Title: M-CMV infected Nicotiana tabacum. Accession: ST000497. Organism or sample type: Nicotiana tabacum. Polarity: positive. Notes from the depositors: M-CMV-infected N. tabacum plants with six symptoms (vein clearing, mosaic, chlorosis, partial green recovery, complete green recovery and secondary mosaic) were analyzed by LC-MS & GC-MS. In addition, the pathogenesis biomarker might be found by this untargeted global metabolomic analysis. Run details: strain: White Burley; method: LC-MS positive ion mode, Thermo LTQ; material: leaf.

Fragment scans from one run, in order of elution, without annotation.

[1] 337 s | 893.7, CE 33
strong (>30%): 539.5
medium (5-30%): 540.5 615.5
weak (<5%): 538.6 570.4 614.6 616.5 829.8 830.8

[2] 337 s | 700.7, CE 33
strong (>30%): 357.4 429.3 682.8 683.5
medium (5-30%): 358.4 375.2 395.3 430.4 563.4 681.4
weak (<5%): 269.3 385.3 411.5 412.9

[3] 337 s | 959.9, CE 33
strong (>30%): 681.6
medium (5-30%): 519.5 682.6 797.8
weak (<5%): 405.2 520.6 798.8

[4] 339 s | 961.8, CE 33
strong (>30%): 681.5 682.5
medium (5-30%): 683.6 797.7
weak (<5%): 405.2 519.5 520.5 684.6 798.7

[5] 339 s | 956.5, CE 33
strong (>30%): 613.7 614.8
medium (5-30%): 335.4 595.6 596.7 757.5
weak (<5%): 333.3 337.4 489.6 503.6 521.5 539.7 543.7 758.5

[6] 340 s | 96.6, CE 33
strong (>30%): 95.9
medium (5-30%): 96.9

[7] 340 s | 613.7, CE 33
strong (>30%): 521.6 595.7
medium (5-30%): 313.4 335.5 339.5 355.4 489.6 503.6 522.7 539.5 540.7 543.6 577.6 596.8

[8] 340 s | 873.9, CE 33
strong (>30%): 533.5 593.5 594.5
medium (5-30%): 534.6 592.7 595.5
weak (<5%): 535.5 561.4

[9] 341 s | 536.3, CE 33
strong (>30%): 281.0 298.8 503.0 519.0
weak (<5%): 221.1 297.2 415.2 462.6 463.5 478.5 479.4 504.0 520.1

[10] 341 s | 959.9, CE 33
strong (>30%): 681.6
medium (5-30%): 519.6 682.6 797.7
weak (<5%): 347.2 405.3 520.6 798.7

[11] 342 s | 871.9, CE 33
strong (>30%): 533.4 592.8 593.6
medium (5-30%): 534.5 594.6
weak (<5%): 561.4

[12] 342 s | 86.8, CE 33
strong (>30%): 86.9
medium (5-30%): 86.0

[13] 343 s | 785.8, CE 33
strong (>30%): 491.5 535.5
medium (5-30%): 492.4 536.5
weak (<5%): 317.4 465.5 623.8 715.6 716.5 767.6

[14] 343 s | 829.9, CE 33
strong (>30%): 519.5 551.5
medium (5-30%): 333.3 520.5 552.5 731.6
weak (<5%): 453.5 535.5 667.6 691.7 717.7 732.7 747.8 771.7

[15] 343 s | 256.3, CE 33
strong (>30%): 87.9 101.9 116.0
medium (5-30%): 95.0 100.0 111.0 121.0 130.1 144.0 158.1 172.1 186.2 200.3 214.3

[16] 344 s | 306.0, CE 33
strong (>30%): 271.4 289.3
medium (5-30%): 179.1 205.2 215.2 231.3 233.1 288.0
weak (<5%): 119.0 122.9 259.4 261.4 273.2 287.3

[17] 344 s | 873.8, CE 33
strong (>30%): 533.5 593.6 594.5
medium (5-30%): 534.4 592.8 595.5
weak (<5%): 535.5 561.5

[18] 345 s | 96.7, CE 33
strong (>30%): 95.8
medium (5-30%): 96.9

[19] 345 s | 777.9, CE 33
strong (>30%): 497.5 521.5
medium (5-30%): 495.4 498.4 522.6
weak (<5%): 243.2 523.5

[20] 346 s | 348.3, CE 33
strong (>30%): 331.1
weak (<5%): 313.4

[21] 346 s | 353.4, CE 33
strong (>30%): 226.8
medium (5-30%): 191.1 317.7

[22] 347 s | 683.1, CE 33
strong (>30%): 341.1 369.5 429.3 667.6
medium (5-30%): 355.2 358.8 371.5 425.5 519.7 520.5 651.6 665.1 665.9 668.7

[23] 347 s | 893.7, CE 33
strong (>30%): 539.5
medium (5-30%): 540.5 615.5
weak (<5%): 570.5 614.6 616.6

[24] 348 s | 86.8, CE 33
strong (>30%): 86.9
medium (5-30%): 86.2

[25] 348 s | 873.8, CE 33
strong (>30%): 533.4 593.6 594.5
medium (5-30%): 534.4 592.7 595.5
weak (<5%): 535.4 561.5

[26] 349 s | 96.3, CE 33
strong (>30%): 95.9
medium (5-30%): 95.2

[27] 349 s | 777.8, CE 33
strong (>30%): 497.5 521.5
medium (5-30%): 498.5 522.5

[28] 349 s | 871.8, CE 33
strong (>30%): 533.4 593.5 594.6
medium (5-30%): 534.4 592.7
weak (<5%): 561.4

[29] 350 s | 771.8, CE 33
strong (>30%): 493.4 519.6
medium (5-30%): 494.5 520.5
weak (<5%): 491.4 521.6

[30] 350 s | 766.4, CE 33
strong (>30%): 587.6
medium (5-30%): 482.8 569.6 593.7 707.6 735.8
weak (<5%): 335.3 497.4 507.8 509.3 577.2 594.9 624.5 666.7

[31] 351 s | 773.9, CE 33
strong (>30%): 493.5 494.5 519.6 520.5
medium (5-30%): 495.5 521.6
weak (<5%): 491.5 496.5 522.5 611.7

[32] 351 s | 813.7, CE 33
strong (>30%): 519.6 535.5
medium (5-30%): 520.6 536.4
weak (<5%): 703.7 743.7

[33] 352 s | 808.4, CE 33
strong (>30%): 495.5 553.4
medium (5-30%): 496.6 497.5 523.6 524.6 525.4 535.7 551.6 554.5 665.7 707.7 749.4 774.6

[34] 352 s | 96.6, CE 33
strong (>30%): 95.8
medium (5-30%): 97.0

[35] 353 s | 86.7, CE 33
strong (>30%): 86.9
medium (5-30%): 86.1

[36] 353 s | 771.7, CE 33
strong (>30%): 491.5 493.4 519.5 521.4
medium (5-30%): 492.4 494.5 520.4 522.6

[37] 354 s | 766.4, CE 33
strong (>30%): 463.6 587.7 593.7
medium (5-30%): 482.6 495.7 509.7 594.6 595.4 667.7 731.8 732.9 733.7 746.8 747.5

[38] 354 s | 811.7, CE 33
strong (>30%): 519.5 533.5
medium (5-30%): 315.3 520.5 534.6
weak (<5%): 649.7 750.6 751.5

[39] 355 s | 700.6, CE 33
strong (>30%): 357.3 429.4 683.5
medium (5-30%): 269.3 430.6 681.1 681.7 682.9
weak (<5%): 339.5 358.4 375.3 527.6 668.6 669.7

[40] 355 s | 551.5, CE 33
strong (>30%): 429.6 495.6 533.6
medium (5-30%): 175.1 197.1 209.2 211.1 223.2 265.4 283.3 333.3 345.4 411.5 459.6

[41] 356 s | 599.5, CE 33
strong (>30%): 411.5 549.6 567.6 581.5
medium (5-30%): 191.1 209.3 221.1 223.2 283.4 289.3 427.5 429.5 509.6 566.9

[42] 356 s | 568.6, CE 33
strong (>30%): 338.4 476.4 549.5
medium (5-30%): 183.1 197.1 209.2 211.2 265.4 277.4 411.4 429.4 430.7 475.7 550.6

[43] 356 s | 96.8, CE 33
strong (>30%): 95.8
medium (5-30%): 97.0

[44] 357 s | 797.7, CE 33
strong (>30%): 519.5
medium (5-30%): 520.5

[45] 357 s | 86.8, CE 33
strong (>30%): 86.9
medium (5-30%): 85.9

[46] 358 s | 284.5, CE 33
strong (>30%): 87.9 102.0 115.9 200.2
medium (5-30%): 100.0 130.1 135.1 144.1 158.0 172.3 186.2 214.3 228.3 242.3

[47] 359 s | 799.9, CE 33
strong (>30%): 519.5 520.5
medium (5-30%): 521.5
weak (<5%): 522.6

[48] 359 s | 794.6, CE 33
strong (>30%): 613.9 614.8
medium (5-30%): 335.4 336.5 595.7 596.7 758.7
weak (<5%): 333.5 337.4 338.4 504.6 522.6 544.6 757.8

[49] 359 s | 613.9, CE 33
strong (>30%): 521.6 595.7
medium (5-30%): 335.5 337.7 489.6 503.5 522.7 529.6 539.6 540.7 543.4 557.6 577.7 596.8

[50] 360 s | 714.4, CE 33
strong (>30%): 696.6
medium (5-30%): 534.6 696.0
weak (<5%): 516.5 552.1 679.5 697.3

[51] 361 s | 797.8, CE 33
strong (>30%): 519.5
medium (5-30%): 520.5

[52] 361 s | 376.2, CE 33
strong (>30%): 359.1
weak (<5%): 341.5

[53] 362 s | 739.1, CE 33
strong (>30%): 482.6 483.5 557.6 575.7 719.7
medium (5-30%): 484.5 493.4 510.6 511.6 556.7 558.7 574.7 576.8 720.7

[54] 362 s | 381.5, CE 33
strong (>30%): 125.1 349.2 362.5

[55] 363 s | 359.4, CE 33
strong (>30%): 341.4

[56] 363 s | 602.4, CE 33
strong (>30%): 585.6
medium (5-30%): 307.5 335.5 493.6 567.7
weak (<5%): 215.2 305.4 309.3 333.4 337.5 461.7 475.5 511.6 515.6

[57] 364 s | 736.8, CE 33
strong (>30%): 482.4
medium (5-30%): 320.5 449.6 483.5 492.6 510.6 556.7 557.7 574.6 575.6 718.7 719.8
weak (<5%): 465.7 511.7

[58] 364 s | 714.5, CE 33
strong (>30%): 679.7 696.5
medium (5-30%): 415.3 441.5 469.6 509.4 534.1 534.8 551.6 615.6 645.3 679.0 683.8 697.4

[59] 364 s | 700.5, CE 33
strong (>30%): 683.5
medium (5-30%): 357.2 429.3 430.2 681.5 682.9
weak (<5%): 269.2 309.1 375.1 413.4 430.9 459.5 518.5 684.2

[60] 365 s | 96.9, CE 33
strong (>30%): 96.9
weak (<5%): 69.0

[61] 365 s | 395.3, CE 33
strong (>30%): 153.0
medium (5-30%): 264.4 265.0
weak (<5%): 152.0

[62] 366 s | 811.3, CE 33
strong (>30%): 417.3

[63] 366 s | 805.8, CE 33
strong (>30%): 462.7 506.4 510.2 521.6 591.3 608.0 626.8 665.2 738.3 745.5 786.7
medium (5-30%): 423.5 491.5 630.9

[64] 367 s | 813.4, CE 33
strong (>30%): 417.5
medium (5-30%): 418.5

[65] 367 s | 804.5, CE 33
strong (>30%): 525.7 548.6 549.6 578.8 640.4 642.3 669.6 714.7 736.8 757.4 758.6 768.4 785.8 795.4

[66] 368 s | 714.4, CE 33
strong (>30%): 696.6
medium (5-30%): 534.5
weak (<5%): 516.7 552.2

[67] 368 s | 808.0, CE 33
strong (>30%): 393.0 424.7 510.8 526.6 551.2 551.8 585.8 617.1 619.4 630.6 658.3 688.6 739.3 750.8

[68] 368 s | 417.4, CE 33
strong (>30%): 305.3
medium (5-30%): 306.1
weak (<5%): 173.0 175.1 193.2 267.2 270.8 293.2 325.3 333.4 371.5 373.5 387.1 398.7

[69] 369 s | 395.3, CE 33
strong (>30%): 152.9
medium (5-30%): 264.2 265.0
weak (<5%): 152.0

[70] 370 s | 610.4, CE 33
strong (>30%): 313.4 335.4 336.4 355.1 574.7 591.5 592.5
medium (5-30%): 261.4 267.0 314.4 337.4 573.7 575.8 593.6

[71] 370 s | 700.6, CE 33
strong (>30%): 683.5
medium (5-30%): 429.3 681.6 682.9
weak (<5%): 357.3

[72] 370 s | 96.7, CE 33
strong (>30%): 96.9
weak (<5%): 55.0

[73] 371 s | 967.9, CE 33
strong (>30%): 683.7 687.6
medium (5-30%): 521.5 684.7 688.7 805.8
weak (<5%): 347.3 405.4 522.6 525.6 526.5 806.9

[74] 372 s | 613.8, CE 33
strong (>30%): 313.4 314.4 315.4 338.5 357.3 577.6
medium (5-30%): 301.3 335.4 337.3 339.5 355.1 358.3 578.6 595.6

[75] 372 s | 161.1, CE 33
strong (>30%): 128.9
medium (5-30%): 143.0
weak (<5%): 127.9 141.9 144.0 161.2

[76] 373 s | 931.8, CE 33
strong (>30%): 653.5 681.6
medium (5-30%): 491.5 654.5 682.6 769.7
weak (<5%): 347.1 405.3 492.4 519.5 770.7

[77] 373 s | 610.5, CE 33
strong (>30%): 313.3 337.4 575.7
medium (5-30%): 263.3 314.4 335.3 336.5 355.2 574.8 592.6 593.5
weak (<5%): 331.2 574.0 591.6

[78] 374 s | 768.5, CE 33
strong (>30%): 589.7
medium (5-30%): 337.4 571.6
weak (<5%): 309.4 311.3 335.4 339.4 733.5

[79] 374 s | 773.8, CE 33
strong (>30%): 493.4 521.6
medium (5-30%): 494.5 495.5 496.5 519.6 520.7 522.6
weak (<5%): 309.3

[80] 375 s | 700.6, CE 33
strong (>30%): 683.6
medium (5-30%): 357.5 429.5 683.0
weak (<5%): 375.3 385.2 430.5 681.1 681.8

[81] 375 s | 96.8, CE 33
strong (>30%): 96.9
weak (<5%): 95.0

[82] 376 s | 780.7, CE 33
strong (>30%): 483.6 501.8 502.8 507.7 509.8 518.6 520.3 523.5 525.4 535.6 733.7 743.7 745.9 761.7

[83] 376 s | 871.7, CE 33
strong (>30%): 533.5 593.6
medium (5-30%): 534.4 592.7 594.6
weak (<5%): 561.5 591.6

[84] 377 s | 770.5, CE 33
strong (>30%): 589.7 590.7
medium (5-30%): 311.5 335.3 337.3 571.6 572.7 733.6
weak (<5%): 309.4 312.5 336.4 338.4 734.6 751.3

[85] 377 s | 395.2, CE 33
strong (>30%): 153.0
medium (5-30%): 264.3 265.1

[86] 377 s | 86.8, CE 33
strong (>30%): 86.8
weak (<5%): 69.0

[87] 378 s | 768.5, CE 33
strong (>30%): 571.6 589.6
medium (5-30%): 311.4 335.4 589.0 733.6
weak (<5%): 309.3 337.4 497.7 715.6

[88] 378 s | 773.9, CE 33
strong (>30%): 495.3 519.5
medium (5-30%): 493.4 496.5 520.5 521.5
weak (<5%): 491.4 522.6

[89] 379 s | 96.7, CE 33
strong (>30%): 95.9 96.9

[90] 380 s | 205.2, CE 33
strong (>30%): 170.0 186.1 187.1
medium (5-30%): 148.9 169.0 188.0
weak (<5%): 159.0 172.1 173.0 174.0

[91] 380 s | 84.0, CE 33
strong (>30%): 83.9
